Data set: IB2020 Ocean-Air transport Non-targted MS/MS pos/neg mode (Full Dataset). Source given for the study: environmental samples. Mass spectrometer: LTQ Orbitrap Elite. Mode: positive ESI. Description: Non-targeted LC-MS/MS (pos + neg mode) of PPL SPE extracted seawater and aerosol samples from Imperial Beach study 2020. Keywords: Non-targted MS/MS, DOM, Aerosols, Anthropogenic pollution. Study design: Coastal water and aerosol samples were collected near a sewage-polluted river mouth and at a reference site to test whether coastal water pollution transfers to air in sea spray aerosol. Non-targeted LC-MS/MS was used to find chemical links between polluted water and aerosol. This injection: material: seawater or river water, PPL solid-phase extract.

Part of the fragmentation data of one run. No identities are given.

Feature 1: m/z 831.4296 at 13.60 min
270.985	210
273.179	104
288.995	38
321.179	129
329.026	116
555.218	999
556.223	152
603.218	623
604.220	124
831.426	601

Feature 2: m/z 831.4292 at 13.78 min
270.984	185
273.178	87
288.995	34
321.179	122
329.026	117
555.218	999
556.224	65
603.218	659
604.219	59
831.425	808

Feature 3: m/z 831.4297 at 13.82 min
270.985	225
273.179	99
288.995	47
321.178	119
329.027	141
555.218	999
556.224	52
603.218	628
831.425	728

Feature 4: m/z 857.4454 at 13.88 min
270.985	126
273.178	39
329.027	64
347.195	108
555.218	999
629.233	216
857.440	433

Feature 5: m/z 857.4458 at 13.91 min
270.985	137
273.179	42
329.026	77
347.194	121
555.218	999
629.233	213
857.439	400

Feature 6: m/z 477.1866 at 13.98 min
411.125	123
413.144	38
431.153	257
436.159	84
449.163	999
454.169	363
472.180	314
477.183	122

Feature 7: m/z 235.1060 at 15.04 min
111.053	182
151.038	450
161.096	41
161.132	40
175.075	78
175.111	62
175.147	41
179.106	35
189.090	36
189.127	47
193.122	26
203.069	34
203.143	27
207.099	32
217.085	38
217.122	67
217.157	35
235.106	999
